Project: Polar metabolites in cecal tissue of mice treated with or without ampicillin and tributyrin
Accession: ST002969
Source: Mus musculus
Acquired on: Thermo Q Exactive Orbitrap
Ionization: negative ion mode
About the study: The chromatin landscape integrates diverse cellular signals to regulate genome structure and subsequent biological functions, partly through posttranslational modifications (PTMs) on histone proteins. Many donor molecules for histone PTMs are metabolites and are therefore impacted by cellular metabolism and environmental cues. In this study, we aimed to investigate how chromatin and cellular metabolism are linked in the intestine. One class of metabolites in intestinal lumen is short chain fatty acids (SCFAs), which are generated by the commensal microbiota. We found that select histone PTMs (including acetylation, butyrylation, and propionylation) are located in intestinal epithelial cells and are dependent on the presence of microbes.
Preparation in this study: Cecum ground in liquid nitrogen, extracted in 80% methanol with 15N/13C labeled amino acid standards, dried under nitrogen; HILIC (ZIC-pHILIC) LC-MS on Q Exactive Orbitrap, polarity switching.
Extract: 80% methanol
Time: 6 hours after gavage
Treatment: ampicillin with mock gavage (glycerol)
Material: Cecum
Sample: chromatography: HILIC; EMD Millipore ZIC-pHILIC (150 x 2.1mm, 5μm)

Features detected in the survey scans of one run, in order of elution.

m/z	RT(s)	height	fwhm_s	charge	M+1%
187.109	550	3.7e4	19	-	-
119.025	550	3.5e4	8	-	-
84.028	550	3.5e4	6	-	-
166.062	550	3.4e4	8	-	-
146.036	550	3.4e4	8	-	-
563.162	551	2.2e5	19	1	26
117.019	552	1.6e5	32	-	-
162.077	552	1.5e5	17	-	-
144.030	552	6.4e4	23	-	-
116.025	552	4.4e4	10	-	-
218.067	552	3.7e4	23	-	-
158.119	552	3.3e4	15	-	-
257.089	552	3.3e4	32	-	-
173.009	554	1.6e5	59	-	-
144.103	554	1.6e5	17	-	-
116.072	554	1.4e5	32	-	-
192.018	554	4.9e4	13	-	-
100.986	554	4.4e4	29	-	-
175.025	554	4.4e4	27	-	-
178.072	556	3.8e4	15	-	-
79.957	556	3.6e4	25	-	-
149.994	558	4.9e4	90	-	-
514.673	558	4.7e4	25	1	47
130.051	560	3.1e5	13	1	8
126.031	560	8.1e4	54	-	-
133.052	560	5.5e4	10	-	-
93.009	560	5.1e4	10	-	-
92.007	560	3.5e4	59	-	-
72.996	562	1.2e5	10	-	-
128.072	562	4.0e4	111	-	-
552.268	562	4.2e4	34	-	-
494.164	562	3.2e4	23	1	21
281.099	564	2.2e5	13	1	11
297.614	564	7.3e4	13	-	-
221.030	564	3.9e4	29	-	-
501.665	564	5.3e4	25	2	43
62.004	566	6.6e4	10	-	-
60.931	566	4.8e4	17	-	-
224.056	566	4.1e4	13	-	-
61.055	566	3.3e4	15	-	-
575.773	566	4.9e4	31	2	37
61.972	568	9.2e4	8	-	-
250.995	568	6.0e4	15	-	-
491.266	568	3.7e4	31	1	32
72.995	569	1.9e5	11	-	-
91.030	569	1.5e5	10	-	-
61.008	569	1.0e5	8	-	-
133.052	569	8.6e4	8	-	-
189.004	569	4.4e4	15	-	-
616.223	570	8.2e4	17	1	32
575.271	570	6.9e4	40	1	26
514.282	570	5.3e4	19	1	33
62.004	571	1.0e5	10	-	-
309.112	571	4.3e4	17	-	-
632.198	572	3.9e4	19	-	-
60.977	573	1.2e5	17	-	-
135.050	573	3.4e4	27	-	-
61.972	575	1.2e5	11	-	-
114.020	575	5.6e4	19	-	-
595.131	576	8.9e4	54	1	28
467.086	576	3.6e4	21	1	18
92.025	577	2.2e5	11	-	-
66.010	577	1.6e5	11	-	-
65.998	577	1.4e5	19	-	-
156.963	577	1.2e5	29	-	-
131.036	577	1.2e5	10	-	-
130.041	577	1.2e5	13	-	-
120.057	577	1.1e5	11	-	-
148.052	577	1.1e5	13	-	-
122.036	577	9.4e4	8	-	-
157.052	577	9.3e4	11	-	-
107.025	577	9.0e4	11	-	-
147.068	577	8.9e4	11	-	-
171.067	577	8.6e4	11	-	-
108.020	577	8.3e4	11	-	-
69.009	577	8.1e4	10	-	-
159.068	577	7.7e4	10	-	-
150.067	577	6.0e4	10	-	-
102.020	577	5.9e4	48	-	-
144.057	577	5.6e4	8	-	-
268.070	577	5.6e4	13	-	-
175.062	577	4.9e4	10	-	-
177.078	577	3.8e4	10	-	-
173.046	577	3.8e4	27	-	-
211.083	577	3.7e4	50	-	-
149.047	577	3.6e4	11	-	-
97.041	577	3.2e4	10	-	-
535.154	577	1.2e5	13	1	22
478.161	577	6.0e4	17	1	16
330.069	579	2.6e5	15	-	-
62.004	579	1.3e5	8	-	-
352.051	579	4.7e4	19	-	-
134.072	579	4.2e4	8	-	-
598.150	579	6.9e4	13	1	28
557.136	579	3.9e4	13	1	20
146.072	581	3.4e4	8	-	-
481.208	581	5.0e4	21	1	27
60.978	583	8.0e4	10	-	-
266.089	583	7.1e4	17	-	-
93.009	583	4.1e4	8	-	-
